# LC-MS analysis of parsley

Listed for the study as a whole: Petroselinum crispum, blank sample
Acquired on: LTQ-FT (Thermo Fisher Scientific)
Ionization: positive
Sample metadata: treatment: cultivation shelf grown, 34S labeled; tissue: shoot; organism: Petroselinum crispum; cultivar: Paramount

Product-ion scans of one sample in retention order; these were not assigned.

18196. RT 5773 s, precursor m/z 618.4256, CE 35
strong (>30%): 599.4404 600.4648
medium (5-30%): 431.3735 582.4925 581.6779 221.1005 559.4231 225.1260 391.3283 209.1489 525.4696 233.1957 377.4345 364.3228

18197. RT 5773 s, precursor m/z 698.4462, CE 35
strong (>30%): 501.4799 680.3509 645.5291
medium (5-30%): 679.4371 331.3461 283.3501 662.6807 567.3854 652.0215 600.3706 680.9997 519.4056 542.5114 663.8188

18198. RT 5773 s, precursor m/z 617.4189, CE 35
strong (>30%): 599.6049 598.6893
medium (5-30%): 431.4725 559.6528 221.1560 581.5674 525.6126 365.2983 377.3192 389.3875 311.3507 263.2248 580.7664 523.3539

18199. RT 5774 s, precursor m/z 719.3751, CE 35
strong (>30%): 701.6224 700.5135 584.4225 441.3826 519.4125 492.5076
medium (5-30%): 549.4774 440.7806 535.4025 683.5432 665.4063 672.8804 491.5031 589.4702

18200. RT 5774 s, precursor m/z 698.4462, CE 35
strong (>30%): 501.5993 681.6075 573.4745
medium (5-30%): 536.7224 645.4446 532.5961 680.5307 663.4963 667.4406 545.6097 517.3824 587.2918 653.4715 520.7499

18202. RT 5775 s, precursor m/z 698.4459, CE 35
strong (>30%): 679.8746 680.6758 667.5604 511.1553
medium (5-30%): 383.4052 645.3604 509.2559 662.8089 651.6289 565.4072 497.4895 666.7686 332.2070 331.2317

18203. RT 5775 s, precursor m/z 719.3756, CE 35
strong (>30%): 441.2798 584.4430 700.6934 519.4753
medium (5-30%): 701.6722 535.3311 660.5806 450.3293 617.7690 556.7418 539.5615 221.1272 659.5748 461.4924

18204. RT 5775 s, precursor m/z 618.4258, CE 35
strong (>30%): 599.4797 600.4240
medium (5-30%): 431.3570 582.5342 581.5062 221.1870 225.2286 559.5157 377.4399 209.1511 525.3586 391.4443 299.3647 432.4472

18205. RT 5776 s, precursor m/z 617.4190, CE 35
strong (>30%): 599.5153
medium (5-30%): 431.3506 598.3992 559.4094 581.4967 221.1434 223.1888 225.1643 523.4225 391.3646 209.1679 524.5207 181.1241
weak (<5%): 525.4682

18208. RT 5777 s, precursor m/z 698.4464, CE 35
strong (>30%): 501.4092 680.4432 679.4662
medium (5-30%): 535.5771 645.2993 467.3055 438.2604 605.6732 331.1332 571.6263 408.2491 264.3183 519.3115 646.0004

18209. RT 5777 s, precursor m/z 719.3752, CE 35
strong (>30%): 441.1730 700.7076 584.5887
medium (5-30%): 557.3620 661.7739 659.7573 535.4017 507.2567 492.4109 519.4810 583.5322 577.3608 423.0754 523.6564

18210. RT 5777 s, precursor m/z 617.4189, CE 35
strong (>30%): 599.5456 598.6863
medium (5-30%): 431.3620 559.4885 581.4866 377.3143 221.1311 225.1443 525.5773 524.5666 223.1055 391.3218 311.2507 261.1410

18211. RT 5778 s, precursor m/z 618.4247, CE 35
strong (>30%): 599.5014 600.5018
medium (5-30%): 431.3674 582.5494 581.5096 559.6075 225.1706 525.5342 377.3649 391.4055 541.3391 432.4785 263.2064 299.2520

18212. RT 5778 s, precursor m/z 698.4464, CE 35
strong (>30%): 501.5413 681.5751
medium (5-30%): 653.3950 641.6012 680.8036 645.3380 573.4678 597.5850 654.8963 395.3079 614.6240 575.4727 502.7206 511.3904

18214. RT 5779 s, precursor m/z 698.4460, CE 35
strong (>30%): 501.4085 680.5533 645.4599
medium (5-30%): 679.5877 400.2883 519.3894 615.8458 568.5377 667.0125 317.1774 415.0504 335.0886 530.6998 665.6577

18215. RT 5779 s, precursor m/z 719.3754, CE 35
strong (>30%): 441.2366 700.5958
medium (5-30%): 701.5106 519.5071 535.4256 584.5446 583.6718 626.8793 351.3884 561.3860 270.0927 657.7509 243.1287 618.7690

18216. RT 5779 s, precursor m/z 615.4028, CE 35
strong (>30%): 599.4627
medium (5-30%): 598.4910 581.3625 221.0577 559.4764 431.5222 391.3179 364.2335 377.3504 263.0095 523.3803 233.1232 413.3074 365.3650

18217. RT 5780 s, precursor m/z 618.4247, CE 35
strong (>30%): 599.4869 600.5335
medium (5-30%): 431.3897 581.4193 559.6201 582.4692 223.2185 525.3518 221.1979 377.3526 225.0869 365.3562 233.2329 311.1616

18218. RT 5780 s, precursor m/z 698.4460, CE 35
strong (>30%): 681.4279 501.4092 587.4181 573.3143 645.2759 641.8066
medium (5-30%): 502.4072 680.1618 653.4810 331.2717 639.3728 483.4964 357.3887 627.5042

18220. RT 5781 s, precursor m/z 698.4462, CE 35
strong (>30%): 501.3632 680.5815 645.4247 679.5870
medium (5-30%): 662.8928 419.4333 571.8854 585.4833 641.1353 681.6351 330.9721 649.5563 567.2870 516.4765

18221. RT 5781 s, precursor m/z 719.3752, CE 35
strong (>30%): 441.2684 701.5327 584.5751 583.8509 700.5256
medium (5-30%): 535.5248 683.1791 492.3974 491.5421 673.5838 689.9259 619.5284 519.3670 536.3445

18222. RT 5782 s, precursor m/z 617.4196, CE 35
strong (>30%): 599.5346
medium (5-30%): 598.5118 431.4278 559.6721 220.9896 581.5119 377.3432 525.3931 311.1924 299.1351 409.4219 275.2833 379.4200 263.1668

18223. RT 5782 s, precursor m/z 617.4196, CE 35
strong (>30%): 599.4944 600.4984
medium (5-30%): 431.4198 582.4508 559.3443 581.5643 221.1969 377.3945 525.3829 247.1956 291.2265 560.5767 263.0639 391.3460

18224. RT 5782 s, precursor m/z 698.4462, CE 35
strong (>30%): 501.4966 681.7374 680.8956 645.6014
medium (5-30%): 573.3390 502.3265 565.4614 496.8285 515.4390 587.4570 331.3570 654.0543 367.8120 641.5981

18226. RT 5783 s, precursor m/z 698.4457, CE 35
strong (>30%): 501.4037 679.8362 680.6516
medium (5-30%): 644.9441 645.6000 483.3961 666.1995 600.7664 392.3518 525.4721 536.2974 303.1716 430.7745 610.5297

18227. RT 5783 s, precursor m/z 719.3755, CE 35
strong (>30%): 441.4284 700.7939 584.5409 535.2250
medium (5-30%): 583.6064 701.8238 519.3412 492.4761 606.6611 673.7694 690.7803 569.3669 563.5565 659.6452

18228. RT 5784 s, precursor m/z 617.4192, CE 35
strong (>30%): 599.4747
medium (5-30%): 598.4276 431.4432 581.4973 559.5738 221.1891 377.3752 525.4811 181.1115
weak (<5%): 499.3995 233.2856 195.0808 207.2470 524.3875

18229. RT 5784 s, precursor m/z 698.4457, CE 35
strong (>30%): 501.5634 681.8155 645.6220 573.5634 483.4431 680.5432
medium (5-30%): 681.2064 311.1968 587.6622 663.5925 567.0223 502.5644 495.2787 333.1943

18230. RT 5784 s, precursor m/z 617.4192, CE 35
strong (>30%): 599.5066 600.4853
medium (5-30%): 431.3056 582.5338 581.4930 221.1656 559.7584 311.2968 224.9929 207.0879 525.5609 233.2329 223.1681 560.6729

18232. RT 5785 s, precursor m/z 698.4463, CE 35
strong (>30%): 501.4174 680.4974 679.5241 645.3881
medium (5-30%): 681.2529 347.4161 548.4107 652.2422 666.6139 453.8550 465.4507 639.4053 509.2004 331.2991

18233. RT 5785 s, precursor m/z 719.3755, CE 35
strong (>30%): 441.3451 584.3997 700.5982 583.5204 701.5519 535.3637
medium (5-30%): 519.5646 465.5378 661.5463 445.4171 659.5521 675.2763 557.5593 353.4127

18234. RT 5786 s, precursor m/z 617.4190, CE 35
strong (>30%): 599.6074 598.7095
medium (5-30%): 431.2861 581.4908 559.5353 221.2133 391.3638 233.1228 311.1685 181.2053 525.4305 209.1396 377.3382 251.1624

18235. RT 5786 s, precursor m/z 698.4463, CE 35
strong (>30%): 501.4975 681.5534 573.4318
medium (5-30%): 502.4959 680.7214 587.6874 583.4001 663.4168 403.3367 585.3549 527.4559 483.4379 519.8154 565.4854

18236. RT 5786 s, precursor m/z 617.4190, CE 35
strong (>30%): 599.4845 600.5383
medium (5-30%): 431.3276 581.5479 221.0876 559.5206 582.4872 208.9922 391.4279 225.1624 377.2942 311.1230 365.3503 432.4420

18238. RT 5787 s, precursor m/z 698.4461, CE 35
strong (>30%): 501.3431 680.5671 679.3737
medium (5-30%): 511.4646 371.9396 566.0128 599.6730 429.3963 329.1628 550.2470 527.5396 609.5643 519.4718 365.4179

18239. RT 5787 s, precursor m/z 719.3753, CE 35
strong (>30%): 441.2795 584.4335 701.6516 700.6044
medium (5-30%): 583.5334 535.3301 447.5467 519.4986 524.4763 493.5229 702.8381 545.5877 674.9240 566.4958

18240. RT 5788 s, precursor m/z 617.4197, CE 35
strong (>30%): 599.5980 598.5469
medium (5-30%): 431.3409 581.5438 221.1192 559.5289 408.8616 443.4373 524.4204 377.2992 541.4986 525.4732 181.0304
weak (<5%): 207.1677

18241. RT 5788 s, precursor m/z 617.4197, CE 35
strong (>30%): 599.4793 600.4901
medium (5-30%): 431.3659 581.4944 582.5359 559.6271 221.1777 391.4178 225.0522 389.4005 261.2285 560.5514 575.4974 525.4827

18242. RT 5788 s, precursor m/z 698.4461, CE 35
strong (>30%): 681.2386 501.5433 645.5586
medium (5-30%): 663.4601 573.5529 502.4908 639.8625 483.6841 567.5042 641.8538 565.4239 654.4672 511.1255 403.4198

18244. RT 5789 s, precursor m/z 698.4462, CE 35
strong (>30%): 501.4940 645.5760 680.6386 679.7158 432.4991 663.5432 509.5321 678.9764
medium (5-30%): 633.8216 443.4099 637.6765 535.5507 552.3852 525.4103

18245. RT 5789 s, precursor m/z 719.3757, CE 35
strong (>30%): 441.3428 584.4229
medium (5-30%): 700.6625 519.4393 662.3465 535.2735 701.5883 492.5726 592.6833 440.6925 631.5248 563.5773 575.5750 583.5590

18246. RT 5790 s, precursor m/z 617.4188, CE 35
strong (>30%): 599.4871
medium (5-30%): 598.4910 559.5051 581.4478 431.4838 221.2498 525.4870 557.2589 524.4573 225.1864 247.1572 181.0154 377.4080 223.1835

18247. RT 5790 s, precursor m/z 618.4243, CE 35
strong (>30%): 599.5056 600.5406
medium (5-30%): 431.3533 559.5611 582.4941 221.1508 581.5919 377.2748 432.3371 225.2006 289.2726 311.2892 525.5355 391.4761

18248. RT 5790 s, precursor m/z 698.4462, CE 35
strong (>30%): 501.4352 587.5540 681.4943 680.6765 589.6747 502.6893 645.3472 653.5861
medium (5-30%): 495.5002 549.4003 629.5777 410.4977 573.4102 583.4434

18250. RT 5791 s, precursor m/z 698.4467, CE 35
strong (>30%): 501.4602 679.7208
medium (5-30%): 680.8134 652.4595 496.5444 565.0295 645.4009 663.0563 340.2523 419.3549 500.3500 639.6962 411.3777 624.5179

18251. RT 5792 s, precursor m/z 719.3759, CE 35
strong (>30%): 584.3659 701.5541 700.6191 441.0920 583.4221 519.3990
medium (5-30%): 563.5630 661.7474 562.6454 644.6773 585.4174 535.2751 604.5701 521.3429

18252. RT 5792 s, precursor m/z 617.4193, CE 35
strong (>30%): 599.5062 598.7294
medium (5-30%): 431.2585 221.1133 581.5773 559.4753 557.2790 525.4329 377.2905 391.4381 225.1047 523.4135 263.3122 259.1588

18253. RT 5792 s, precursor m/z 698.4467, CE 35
strong (>30%): 501.5939 681.6614 573.3955
medium (5-30%): 483.4979 680.9545 645.3721 502.4785 587.4879 586.8082 565.4813 401.4730 599.7308 484.5814 569.4254

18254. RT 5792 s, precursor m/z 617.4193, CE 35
strong (>30%): 599.4899 600.4389
medium (5-30%): 431.3384 582.5931 581.5382 221.0911 377.2202 559.4651 575.6407 181.1176 391.3654 263.2350 287.1682 225.2734

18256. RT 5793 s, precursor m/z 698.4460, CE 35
strong (>30%): 501.4209 680.5392 679.4527
medium (5-30%): 613.3286 569.2955 483.4288 312.0936 602.4362 347.3584 403.2245 447.8107 415.2160 623.6990 645.5800

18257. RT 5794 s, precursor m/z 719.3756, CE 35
strong (>30%): 584.5220 441.2084 700.6060 701.6917
medium (5-30%): 583.3211 535.1976 573.6752 682.5900 683.6934 291.1934 531.4416 624.4754 526.5566 557.4625

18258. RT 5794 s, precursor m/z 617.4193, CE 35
strong (>30%): 599.5232 598.6638
medium (5-30%): 431.4612 581.5212 559.5635 221.1163 377.3920 209.0685 263.1019 391.3672 181.1230 525.4501 523.7302
weak (<5%): 571.4061

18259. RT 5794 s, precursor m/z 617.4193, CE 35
strong (>30%): 599.5563 600.5007
medium (5-30%): 431.3102 559.5849 582.5007 225.0686 377.3149 409.4501 581.4445 209.1964 525.5033 391.3621 523.4319 363.1649

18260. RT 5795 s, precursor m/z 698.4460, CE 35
strong (>30%): 681.5895 501.4744 573.4974 641.4180
medium (5-30%): 680.7759 502.4781 423.3680 420.3663 639.4767 455.0638 652.7584 571.4894 567.2841 405.2769

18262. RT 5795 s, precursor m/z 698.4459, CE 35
strong (>30%): 680.1198 501.4363 645.5021 497.6903 651.7048
medium (5-30%): 584.4340 420.3949 389.2191 569.5903 331.3483 652.9890 613.4173 333.7238 451.2910

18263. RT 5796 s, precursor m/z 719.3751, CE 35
strong (>30%): 584.4727 441.2940 701.5449 700.6332
medium (5-30%): 583.3989 519.4983 557.5048 422.3900 581.3123 621.8092 631.6630 660.9323 617.5834 616.7368

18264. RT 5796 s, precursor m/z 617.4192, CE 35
strong (>30%): 599.4792
medium (5-30%): 598.5393 431.2856 581.4689 221.1909 525.4731 559.5539 209.2032 331.3340 377.3970 363.3165 223.1785 299.3199 524.5192

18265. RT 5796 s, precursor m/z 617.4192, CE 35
strong (>30%): 599.5135 600.4761
medium (5-30%): 431.2695 581.4772 221.0735 559.6292 582.5147 525.3840 233.1451 377.4144 365.3439 391.3691 235.1733 287.3124

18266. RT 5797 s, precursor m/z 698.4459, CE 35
strong (>30%): 681.5106 501.4473 405.2981 680.5017
medium (5-30%): 502.4764 645.5068 573.3029 600.8290 403.2074 517.1724 587.4689 655.3228 515.3492 611.3751

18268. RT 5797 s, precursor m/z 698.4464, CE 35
strong (>30%): 501.5258 679.5362 680.4888 543.4286 599.0318 645.2171 638.4075 494.5876 430.4512
medium (5-30%): 648.2485 670.6231 589.0612 666.8842 668.3477

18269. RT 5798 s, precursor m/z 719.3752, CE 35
strong (>30%): 584.5762 441.3692 700.6478 701.6593 583.8448
medium (5-30%): 673.8396 682.7574 619.5567 535.3874 675.0132 661.4118 546.6292 702.4553 683.5397

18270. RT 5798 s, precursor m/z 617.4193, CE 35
strong (>30%): 599.5146 598.5538
medium (5-30%): 431.3723 581.5687 559.5103 557.4358 221.1165 391.4540 525.3661 364.3710 377.4144 287.2713 263.1237 515.4487

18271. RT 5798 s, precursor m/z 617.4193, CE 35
strong (>30%): 599.5458 600.5515
medium (5-30%): 431.3305 581.4711 559.5574 221.0962 525.5381 582.5036 560.5829 432.3115 287.3177 364.3163 311.1526 409.3521

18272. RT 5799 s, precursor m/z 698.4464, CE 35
strong (>30%): 681.3170 501.5766
medium (5-30%): 573.5460 645.4468 639.6367 587.5259 653.5576 567.4980 425.0151 347.3921 643.6485 495.3388 655.4922 571.5555

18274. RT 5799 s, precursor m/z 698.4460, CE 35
strong (>30%): 680.6470 501.5733 645.1207 639.5881 363.4124
medium (5-30%): 666.5108 519.6896 662.5974 635.8791 472.4011 556.1653 537.5355 542.5816 340.1876

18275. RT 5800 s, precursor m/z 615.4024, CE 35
strong (>30%): 599.5696
medium (5-30%): 431.5214 598.4632 581.2296 559.4514 525.4599 221.0682 523.3837 524.3974 391.3636 571.4610 377.3094 557.3815 207.1407

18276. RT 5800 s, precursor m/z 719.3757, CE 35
strong (>30%): 584.5116 700.6564 701.6765
medium (5-30%): 441.4219 583.8167 535.3284 661.6168 440.7306 672.7724 447.4951 509.7374 702.5480 575.1559 491.3266

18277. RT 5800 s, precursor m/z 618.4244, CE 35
strong (>30%): 599.4987 600.5045
medium (5-30%): 431.2894 221.0280 582.5638 559.5287 581.4811 363.3227 263.2545 287.3504 223.2163 299.3000 209.2373 233.1745

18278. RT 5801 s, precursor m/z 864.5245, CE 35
strong (>30%): 847.5125 846.6428
medium (5-30%): 639.5720 803.5474 845.5659 831.6038 309.1760 551.3156 832.6136 301.1724 791.2148 817.7198 622.3422 621.1741

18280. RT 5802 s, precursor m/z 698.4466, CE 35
strong (>30%): 680.4130 679.4495 501.3066 543.5009 568.4058 638.5546 279.1539 331.2744 525.6211 253.1260 667.7939 662.7612 563.4150 537.4974

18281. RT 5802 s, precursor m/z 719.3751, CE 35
strong (>30%): 584.5367 700.5995 701.6945
medium (5-30%): 441.2351 583.5486 659.4939 682.2302 539.4139 557.4007 425.5114 675.0695 642.6877 661.6667 535.4407

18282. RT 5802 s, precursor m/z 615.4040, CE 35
strong (>30%): 599.5528 598.7139
medium (5-30%): 431.3895 581.5451 377.3685 559.4203 225.0756 263.2457 363.2181 391.4413 287.2122 309.1845 247.1854 223.2631

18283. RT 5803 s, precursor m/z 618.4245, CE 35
strong (>30%): 599.4849 600.5238
medium (5-30%): 431.3453 559.5450 581.5684 365.3547 377.2375 582.5731 209.1591 221.1294 525.5196 225.0989 526.5432 557.3673

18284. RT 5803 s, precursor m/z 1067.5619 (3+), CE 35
strong (>30%): 816.4668 1050.0195 817.5457 489.4963 1000.7119 1069.4113 977.3931 895.2351 505.5266 1017.7710 755.7126 651.6860 1673.1244 771.5240

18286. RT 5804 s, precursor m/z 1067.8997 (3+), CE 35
strong (>30%): 816.1077 817.8433 985.6882 1049.6793 569.5704 785.4431 1049.0779 702.6027 811.3615 818.4716 567.3799 966.1259 638.3202 783.8073

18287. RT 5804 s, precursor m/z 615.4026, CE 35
strong (>30%): 599.5306
medium (5-30%): 431.4956 598.4238 581.4750 559.5590 220.9595 525.5198 225.0694 285.0981 524.4644 558.7559 277.2619 557.3972 364.0728

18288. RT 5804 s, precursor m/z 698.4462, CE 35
strong (>30%): 680.0004 597.6505 680.8371
medium (5-30%): 501.5992 497.4141 456.4764 420.1347 424.1989 362.3751 528.5355 525.5281 637.8183 681.7725 661.8389

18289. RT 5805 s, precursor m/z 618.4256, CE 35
strong (>30%): 599.4796 600.4921
medium (5-30%): 431.3586 581.5926 225.1906 263.0610 525.3600 582.5618 432.3535 559.5778 363.4100 391.2410 209.0691 235.0872

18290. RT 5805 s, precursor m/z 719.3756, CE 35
strong (>30%): 584.4719 700.4836 441.3067 701.3957
medium (5-30%): 583.3597 557.7077 426.4315 510.4009 661.6885 675.1595 391.2641 353.3797 655.2913 439.3885

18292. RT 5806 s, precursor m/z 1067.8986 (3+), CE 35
strong (>30%): 1022.0148 816.4667 1030.9539 787.4724 906.2377 1007.8661 895.4530 972.1526 809.5741
medium (5-30%): 631.4811 505.2328 643.0825 1049.5540 608.7021

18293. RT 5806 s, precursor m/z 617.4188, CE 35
strong (>30%): 599.5805 598.6076
medium (5-30%): 581.5677 559.4353 431.3293 355.2769 391.3824 557.5944 273.1587 580.4662 367.2371 523.4444 543.4523 524.4634

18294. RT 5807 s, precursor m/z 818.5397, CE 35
strong (>30%): 799.8406 800.7539 732.5797 809.4276 693.6320 694.4800 651.4177 634.5924 491.5380 731.7389 719.5878
medium (5-30%): 539.5499 655.6032 759.0821

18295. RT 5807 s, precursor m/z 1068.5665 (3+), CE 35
strong (>30%): 1026.8369 817.6326 909.2025 936.1984 1038.5615 757.6021 1313.8552 911.2300 1213.3563 729.4805 816.7252
medium (5-30%): 1050.6705 906.3074 1001.1057

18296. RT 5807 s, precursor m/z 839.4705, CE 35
strong (>30%): 527.2950 675.5652 820.7979 471.4324
medium (5-30%): 456.2961 705.6658 821.8535 667.3547 751.5853 624.1048 793.4286 756.6220 505.2097 677.4711

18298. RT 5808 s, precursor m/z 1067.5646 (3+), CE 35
strong (>30%): 816.5266 1049.2861 817.6714 938.0070 1088.1172 934.2781 998.6230 927.5518 1319.6053 423.3907 1050.4060 1007.8999 965.5469
medium (5-30%): 877.5653

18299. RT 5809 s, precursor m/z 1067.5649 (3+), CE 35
strong (>30%): 817.6088 1000.4700 798.5303 1507.3855 1050.5460 676.7014 1464.6281 1024.4265 1019.4866 934.7028 670.9429 1332.9337 1434.5848 816.5109

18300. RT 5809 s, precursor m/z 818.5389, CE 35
strong (>30%): 732.6073 799.7664 493.4218 655.5310 748.1743 785.8922 801.4275 693.5797 569.6077 519.3578 731.4379 743.6539 694.5178 765.2006

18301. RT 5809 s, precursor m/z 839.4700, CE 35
strong (>30%): 527.2799 675.5808 821.7132 820.6624 471.2448
medium (5-30%): 803.6574 793.6660 475.1888 559.3693 753.6877 583.3704 365.4194 456.3592 612.6708

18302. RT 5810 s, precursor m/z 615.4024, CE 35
strong (>30%): 599.5167 598.4734
medium (5-30%): 581.6123 431.4530 559.5901 391.4099 221.1484 525.5269 580.4871 338.3431 225.1308 557.5556 377.2975 339.2785

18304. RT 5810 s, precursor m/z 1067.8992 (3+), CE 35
strong (>30%): 816.5186 1049.4065 817.4816 818.6152 343.1880 619.3741 381.3132 905.8467 1009.5195 966.9132 424.4271 805.8036
medium (5-30%): 1039.7887 645.4066

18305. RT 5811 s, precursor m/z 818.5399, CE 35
strong (>30%): 731.5447 800.9819 732.5833 799.5312 656.5317 634.4868 536.7885 693.5300 566.1826 618.4011 772.3620 552.6628 774.5399 567.4409
